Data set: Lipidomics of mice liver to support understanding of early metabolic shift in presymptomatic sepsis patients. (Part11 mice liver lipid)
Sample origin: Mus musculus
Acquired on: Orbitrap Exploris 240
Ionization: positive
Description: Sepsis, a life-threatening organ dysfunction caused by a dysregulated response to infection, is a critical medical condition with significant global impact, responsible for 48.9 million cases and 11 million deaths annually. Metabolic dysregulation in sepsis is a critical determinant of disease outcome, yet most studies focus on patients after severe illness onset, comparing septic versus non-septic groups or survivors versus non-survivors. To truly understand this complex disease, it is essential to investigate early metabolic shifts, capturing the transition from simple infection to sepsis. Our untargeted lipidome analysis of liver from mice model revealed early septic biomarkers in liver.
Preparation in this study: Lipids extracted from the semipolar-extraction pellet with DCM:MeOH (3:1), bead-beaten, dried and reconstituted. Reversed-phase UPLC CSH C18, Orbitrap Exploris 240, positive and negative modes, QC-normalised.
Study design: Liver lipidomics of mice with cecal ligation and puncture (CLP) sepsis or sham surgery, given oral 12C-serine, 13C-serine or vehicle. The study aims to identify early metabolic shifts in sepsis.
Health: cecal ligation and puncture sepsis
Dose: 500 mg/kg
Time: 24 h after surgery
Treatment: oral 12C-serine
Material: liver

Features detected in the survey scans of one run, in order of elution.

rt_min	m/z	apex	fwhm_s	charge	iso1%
0.75	500.302	5.6e5	4	-	-
0.75	516.296	4.5e5	5	-	-
0.75	272.060	3.2e5	6	-	-
0.76	514.297	1.7e6	5	-	-
0.76	325.027	1.5e6	3	-	-
0.77	997.604	4.1e5	3	-	-
0.78	228.269	9.1e5	2	-	-
0.78	530.311	3.5e5	3	-	-
0.78	458.289	3.3e5	3	-	-
0.78	232.928	2.2e5	82	-	-
0.79	274.274	1.9e5	7	-	-
0.80	455.786	3.9e5	3	2	46
0.80	429.227	1.8e5	3	-	-
0.80	412.863	1.5e5	71	-	-
0.81	390.219	2.7e5	3	-	-
0.81	910.563	2.4e5	3	-	-
0.81	214.253	2.4e5	3	-	-
0.81	288.290	1.8e5	5	-	-
0.84	273.185	3.9e5	5	1	25
0.84	472.306	2.6e5	3	1	26
0.84	570.282	2.4e5	3	1	21
0.84	399.217	1.6e5	3	-	-
0.84	221.154	1.4e5	5	-	-
0.85	253.180	3.5e5	3	-	-
0.86	245.111	4.7e5	3	1	17
0.86	414.373	2.6e5	3	1	36
0.86	263.128	1.5e5	3	-	-
0.87	223.064	1.7e6	4	-	-
0.87	470.290	1.0e6	3	1	32
0.87	640.393	6.9e5	4	2	79
0.87	297.082	5.4e5	4	-	-
0.87	397.201	3.8e5	3	1	28
0.87	414.228	3.4e5	4	1	26
0.87	224.063	2.3e5	4	-	-
0.87	792.567	1.9e5	4	-	-
0.87	566.324	1.9e5	3	1	34
0.87	304.300	1.9e5	10	-	-
0.87	225.060	1.8e5	3	-	-
0.87	427.265	1.7e5	4	3	81
0.87	442.259	1.5e5	3	-	-
0.88	506.267	1.0e6	3	1	31
0.88	433.178	8.0e5	3	1	23
0.88	337.075	5.3e5	3	1	19
0.88	567.364	4.8e5	3	1	31
0.88	299.062	3.7e5	4	-	-
0.88	478.236	3.4e5	3	1	25
0.88	748.541	2.9e5	4	1	47
0.88	225.043	2.7e5	3	-	-
0.88	353.049	2.2e5	3	-	-
0.88	450.204	2.0e5	3	1	30
0.88	430.259	1.9e5	4	-	-
0.88	516.332	1.5e5	3	-	-
0.88	530.348	1.5e5	3	1	43
0.89	542.324	1.0e6	3	1	29
0.89	266.150	7.3e5	3	1	15
0.89	210.087	6.4e5	3	-	-
0.89	704.515	4.1e5	4	1	29
0.89	578.039	1.5e5	6	3	107
0.90	660.489	4.1e5	4	1	45
0.91	616.463	4.7e5	5	1	38
0.91	440.337	1.8e5	3	-	-
0.92	572.437	5.4e5	5	1	26
0.92	428.389	3.5e5	3	1	32
0.92	500.278	1.9e5	3	-	-
0.92	350.173	1.7e5	3	-	-
0.95	528.411	4.4e5	9	1	32
0.95	597.374	1.9e5	4	2	69
0.96	484.384	4.3e5	9	1	31
0.97	440.358	5.1e5	5	1	22
0.97	806.583	2.0e5	4	1	50
0.98	762.558	3.2e5	5	1	47
0.98	476.277	2.0e5	5	-	-
0.98	280.264	1.7e5	3	-	-
0.99	590.322	1.1e6	5	1	44
0.99	652.292	6.0e5	4	1	40
0.99	718.531	4.7e5	5	1	40
0.99	606.296	2.5e5	3	-	-
0.99	369.206	2.5e5	3	-	-
0.99	720.280	2.0e5	3	-	-
0.99	782.250	1.8e5	3	-	-
0.99	372.311	1.6e5	5	-	-
1.00	850.543	5.8e5	5	1	50
1.00	468.308	5.0e5	3	1	22
1.00	442.295	3.8e5	3	-	-
1.00	425.775	2.6e5	6	2	48
1.00	550.329	1.7e5	5	-	-
1.01	674.505	5.7e5	4	1	30
1.01	229.099	1.8e5	3	-	-
1.02	430.405	1.4e6	3	1	33
1.02	630.479	5.5e5	5	1	47
1.02	472.343	2.6e5	3	-	-
1.02	570.258	1.7e5	3	-	-
1.02	416.337	1.7e5	3	-	-
1.02	350.254	1.6e5	35	-	-
1.03	548.275	6.5e5	3	1	35
1.03	586.453	5.5e5	4	1	39
1.03	395.277	5.4e5	4	-	-
1.03	564.240	4.8e5	4	-	-
1.03	355.284	4.5e5	3	-	-
1.03	277.216	4.0e5	3	-	-
1.03	385.274	3.9e5	4	-	-
1.03	628.292	3.9e5	3	-	-
1.03	632.227	2.9e5	3	-	-
1.03	521.657	2.1e5	5	3	111
1.03	682.291	1.7e5	5	-	-
1.04	566.322	1.1e6	4	1	37
1.04	275.201	6.9e5	3	-	-
1.04	398.326	5.1e5	4	1	28
1.04	418.353	4.7e5	4	-	-
1.04	582.296	3.0e5	4	-	-
1.04	694.198	2.3e5	5	-	-
1.05	446.399	5.7e5	3	-	-
1.05	781.982	3.1e5	6	2	108
1.05	227.449	2.0e5	5	-	-
1.05	516.306	1.8e5	3	-	-
1.07	558.296	1.5e6	3	1	27
1.07	298.082	1.5e6	3	-	-
1.07	427.068	1.1e6	3	1	31
1.07	411.094	1.1e6	3	1	41
1.07	604.293	1.1e6	3	1	24
1.07	299.078	1.1e6	3	1	12
1.07	225.043	6.7e5	3	-	-
1.07	224.063	6.7e5	3	-	-
1.07	281.051	6.3e5	3	-	-
1.07	203.086	6.3e5	4	-	-
1.07	658.291	5.1e5	3	1	30
1.07	355.070	4.3e5	4	-	-
1.07	225.060	4.1e5	4	-	-
1.07	672.280	3.3e5	3	-	-
1.07	640.289	2.8e5	3	-	-
1.07	420.154	2.4e5	4	-	-
1.07	630.296	2.4e5	4	-	-
1.07	448.185	2.4e5	3	-	-
1.07	656.253	2.1e5	3	-	-
1.07	248.059	1.8e5	3	-	-
1.07	356.070	1.8e5	5	-	-
1.07	594.264	1.7e5	4	-	-
1.07	394.352	1.5e5	6	-	-
1.07	610.309	1.5e5	5	-	-
1.07	554.289	1.4e5	5	-	-
1.08	448.342	8.7e5	3	1	48
1.08	498.400	6.7e5	4	1	17
1.08	396.332	4.3e5	9	1	21
1.08	524.275	3.7e5	3	-	-
1.08	540.240	3.3e5	3	-	-
1.08	734.251	1.9e5	4	-	-
1.08	279.647	1.7e5	3	-	-
1.09	452.277	6.2e5	3	-	-
1.09	361.274	3.5e5	3	-	-
1.09	564.295	2.6e5	3	-	-
1.09	233.190	2.1e5	3	-	-
1.09	352.306	1.8e5	9	-	-
1.09	608.227	1.7e5	3	-	-
1.09	776.572	1.5e5	4	-	-
1.10	454.374	5.1e5	4	-	-
1.10	335.279	3.3e5	5	1	26
1.10	620.359	2.5e5	3	-	-
1.10	732.547	2.1e5	4	1	37
1.10	442.353	1.4e5	3	-	-
1.11	424.342	1.4e6	3	1	27
1.12	528.309	6.0e5	3	1	30
1.12	410.348	4.2e5	5	1	24
1.12	291.253	2.9e5	3	-	-
1.12	500.275	2.5e5	3	1	35
1.12	688.521	2.3e5	9	1	33
1.12	516.240	1.7e5	3	-	-
1.13	530.288	1.8e5	5	-	-
1.14	482.324	5.3e5	3	1	22
1.14	644.495	2.1e5	6	1	35
1.15	349.295	2.4e5	5	1	23
1.15	366.322	1.6e5	4	-	-
1.16	600.468	2.4e5	7	1	28
1.17	305.269	1.4e5	5	-	-
1.19	366.337	3.8e5	3	1	25
1.19	282.905	3.6e5	76	-	-
1.20	556.442	2.3e5	7	1	33
1.21	301.216	1.7e5	4	-	-
1.22	300.290	1.8e6	3	1	19
1.22	504.309	3.0e5	4	-	-
1.22	508.340	2.4e5	5	1	25
1.23	528.309	1.6e5	4	-	-
1.24	458.348	1.9e5	4	1	24
1.26	414.322	3.0e5	4	1	23
1.28	284.331	5.9e5	3	1	19
1.29	330.337	2.9e5	3	-	-
1.29	417.337	1.6e5	3	-	-
1.30	370.295	5.6e5	5	1	24
1.30	572.371	5.0e5	5	1	33
1.30	398.326	2.0e5	3	-	-
1.30	227.128	1.7e5	3	-	-
1.31	293.248	3.4e5	5	-	-
1.32	400.342	1.1e6	3	1	24
1.32	614.484	2.4e5	10	-	-
1.33	650.265	1.1e6	3	1	22
1.33	544.338	9.7e5	3	1	24
1.33	442.368	7.8e5	3	1	29
1.33	538.309	3.6e5	3	-	-
1.33	479.333	2.9e5	5	-	-
1.33	580.360	2.6e5	5	-	-
1.33	602.274	2.3e5	4	-	-
1.33	716.266	2.3e5	5	-	-
1.33	581.364	2.2e5	5	-	-
1.33	227.451	1.8e5	3	-	-
1.33	277.216	1.8e5	5	-	-
1.34	302.305	1.6e6	4	1	20
1.34	580.292	1.4e6	4	1	27
1.34	606.295	1.4e6	3	1	30
1.34	991.673	9.0e5	3	-	-
1.34	317.247	7.1e5	4	-	-
1.34	684.273	5.4e5	3	-	-
1.34	515.313	5.2e5	3	2	87
1.34	478.329	4.5e5	4	-	-
1.34	357.240	4.5e5	3	-	-
1.34	616.287	3.6e5	3	-	-
1.34	622.270	3.2e5	3	-	-
1.34	586.310	3.2e5	3	-	-
1.34	570.458	3.1e5	5	-	-
1.34	600.469	2.9e5	3	-	-
1.34	285.221	2.7e5	4	-	-
1.34	566.303	2.7e5	3	-	-
1.34	632.255	2.6e5	5	-	-
1.34	648.343	2.6e5	3	-	-
1.34	648.279	2.5e5	5	-	-
1.34	225.132	2.1e5	82	-	-
1.34	570.263	2.1e5	4	-	-
1.34	380.337	1.7e5	7	-	-
1.34	267.647	1.6e5	5	-	-
1.34	602.447	1.6e5	5	-	-
1.34	319.285	1.4e5	5	-	-
1.35	710.250	2.5e5	5	-	-
1.35	530.324	1.6e5	3	-	-
1.36	309.242	4.7e5	6	-	-
1.36	594.376	2.3e5	7	-	-
1.37	556.442	2.3e5	5	-	-
1.37	402.358	1.6e5	5	-	-
1.38	426.358	1.4e6	4	1	34
1.38	270.315	3.4e5	3	-	-
1.38	482.405	2.3e5	23	-	-
1.38	488.301	2.0e5	5	-	-
1.38	242.121	1.8e5	72	-	-
1.39	436.282	7.5e5	4	1	24
1.39	512.415	3.5e5	5	1	29
1.39	551.381	3.1e5	3	-	-
1.39	492.240	2.6e5	3	-	-
1.39	498.257	2.5e5	3	-	-
1.39	620.392	1.6e5	7	-	-
1.39	470.368	1.6e5	5	-	-
1.41	476.275	9.8e5	4	1	20
1.41	528.392	6.7e5	4	-	-
1.41	538.245	6.3e5	4	1	19
1.41	301.058	5.5e5	3	-	-
1.41	203.086	4.3e5	8	-	-
1.41	548.371	4.1e5	4	1	39
1.41	907.579	4.0e5	3	-	-
1.41	560.227	3.5e5	4	-	-
1.41	227.022	3.2e5	3	-	-
1.41	622.198	2.7e5	4	-	-
1.41	313.274	2.3e5	4	-	-
1.41	375.096	2.0e5	3	-	-
1.41	760.463	1.9e5	5	-	-
1.41	226.042	1.6e5	3	-	-
1.41	596.223	1.6e5	6	-	-
1.42	355.070	1.5e6	3	1	29
1.42	281.051	1.5e6	3	1	18
1.42	299.078	1.3e6	4	1	11
1.42	224.063	1.2e6	4	1	14
1.42	256.300	1.1e6	3	1	21
1.42	225.061	1.0e6	3	-	-
1.42	225.043	9.9e5	4	-	-
1.42	494.173	9.1e5	3	1	34
1.42	300.061	8.8e5	3	-	-
1.42	429.089	5.8e5	4	1	40
1.42	467.125	5.7e5	4	1	35
1.42	660.307	5.3e5	3	-	-
1.42	342.337	3.7e5	4	-	-
1.42	552.196	3.2e5	4	1	28
1.42	248.059	3.1e5	3	-	-
1.42	207.033	2.1e5	3	-	-
1.42	460.270	1.8e5	4	-	-
1.42	227.449	1.6e5	7	-	-
1.42	590.348	1.6e5	3	-	-
1.42	523.333	1.5e5	4	-	-
1.43	548.301	7.8e5	4	1	44
1.43	576.332	5.6e5	3	1	35
1.43	468.390	2.8e5	6	-	-
1.43	444.368	2.3e5	5	-	-
1.43	702.214	1.4e5	10	-	-
1.44	601.335	3.9e5	3	1	33
1.44	439.303	3.1e5	5	-	-
1.44	399.310	2.2e5	3	-	-
1.44	636.424	1.8e5	5	-	-
1.44	357.300	1.7e5	3	-	-
1.45	583.324	7.1e5	4	1	34
1.45	462.379	2.8e5	3	-	-
1.46	424.363	2.9e5	5	1	30
1.46	407.269	1.6e5	3	-	-
1.47	526.314	1.1e6	3	1	26
1.47	487.352	4.4e5	4	1	25
1.47	564.261	2.1e5	4	1	33
1.47	586.243	1.9e5	3	1	26
1.47	250.086	1.8e5	3	-	-
1.47	462.298	1.6e5	4	1	25
1.48	502.291	3.6e5	4	1	32
1.48	518.255	1.5e5	4	-	-
1.49	368.352	4.1e5	4	1	22
1.49	363.311	1.9e5	4	-	-
1.49	380.337	1.7e5	3	-	-
1.49	286.310	1.5e5	3	-	-
1.50	464.358	7.2e5	4	1	22
1.50	548.371	6.3e5	4	1	30
1.50	324.290	2.6e5	3	-	-
1.50	387.205	2.0e5	3	1	27
1.52	523.098	1.8e5	3	1	39
1.55	412.379	3.2e5	3	1	30
1.55	319.284	1.7e5	4	-	-
1.56	654.332	1.0e6	3	1	34
1.56	710.395	4.6e5	4	1	45
1.56	682.364	3.9e5	4	1	41
1.56	637.306	3.1e5	3	1	37
1.57	482.361	2.8e5	5	1	26
1.58	510.356	8.8e5	5	1	31
1.61	438.298	1.6e5	4	1	22
1.63	259.206	6.3e5	3	1	20
1.65	508.377	2.1e5	5	1	30
1.66	219.174	3.2e5	9	1	9
1.66	468.309	2.6e5	4	1	31
1.66	504.390	1.8e5	4	1	28
1.72	650.439	6.0e5	7	1	38
1.73	462.313	1.4e5	3	1	39
1.79	434.248	1.8e5	4	1	29
1.81	382.368	1.0e6	4	1	26
1.81	358.368	3.1e5	4	1	25
1.82	300.290	5.0e5	3	1	18
1.84	428.374	2.8e5	6	1	31
1.87	523.098	1.5e5	4	1	51
1.88	288.922	1.5e5	32	-	-
1.89	660.286	1.5e5	5	-	-
1.90	546.353	1.8e6	4	1	31
1.90	662.322	9.1e5	3	1	41
1.90	562.327	3.2e5	3	1	29
1.90	634.327	3.2e5	3	1	40
1.90	678.296	2.0e5	3	-	-
1.90	543.342	1.6e5	5	2	53
1.90	628.500	1.4e5	5	-	-
1.90	676.311	1.4e5	5	-	-
1.91	608.324	7.2e5	5	1	25
1.91	427.303	6.1e5	3	1	30
1.91	450.379	2.5e5	3	-	-
1.91	387.310	2.2e5	4	-	-
1.91	738.281	1.6e5	5	-	-
1.91	630.306	1.5e5	5	-	-
1.93	584.473	1.4e5	5	-	-
1.95	326.305	2.1e5	4	-	-
1.97	286.229	1.5e6	3	1	23
1.97	255.211	1.3e6	3	1	20
1.97	269.226	1.2e6	3	1	22
1.98	550.387	1.3e6	5	1	38
1.98	804.489	1.7e5	18	-	-
1.99	581.189	3.8e5	3	-	-
1.99	225.061	3.0e5	5	-	-
1.99	227.452	2.5e5	4	-	-
1.99	528.410	2.5e5	5	-	-
1.99	626.214	2.4e5	4	-	-
1.99	616.462	1.7e5	6	-	-
1.99	354.285	1.5e5	14	-	-
2.00	559.131	1.6e6	4	1	53
2.00	445.120	9.9e5	4	1	41
2.00	299.062	9.4e5	3	-	-
2.00	568.192	9.0e5	4	1	52
2.00	225.043	8.3e5	4	-	-
2.00	566.276	8.1e5	3	1	26
2.00	464.313	7.7e5	3	-	-
2.00	375.094	7.1e5	4	-	-
2.00	315.093	7.0e5	4	-	-
2.00	599.221	6.9e5	3	1	24
2.00	588.258	6.8e5	3	-	-
2.00	281.053	4.8e5	3	-	-
2.00	358.068	3.4e5	3	-	-
2.00	650.229	2.4e5	5	-	-
2.00	248.059	2.4e5	3	-	-
2.00	520.273	2.4e5	3	-	-
2.00	524.292	2.3e5	7	-	-
2.00	341.305	2.2e5	5	-	-
2.00	598.187	1.9e5	5	-	-
2.00	536.165	1.8e5	3	-	-
2.00	255.944	1.8e5	13	-	-
2.00	556.247	1.6e5	5	-	-
2.00	609.380	1.6e5	5	-	-
2.00	572.437	1.5e5	12	-	-
2.00	426.343	1.4e5	7	-	-
2.01	504.306	1.2e6	5	1	32
2.01	224.128	1.2e6	159	-	-
2.01	297.082	7.9e5	5	1	22
2.01	203.086	7.1e5	4	-	-
2.01	224.063	4.0e5	3	-	-
2.01	526.288	3.9e5	5	-	-
2.01	963.641	3.0e5	4	-	-
2.01	503.108	2.5e5	4	-	-
2.01	227.022	2.5e5	4	-	-
2.01	227.447	2.4e5	4	-	-
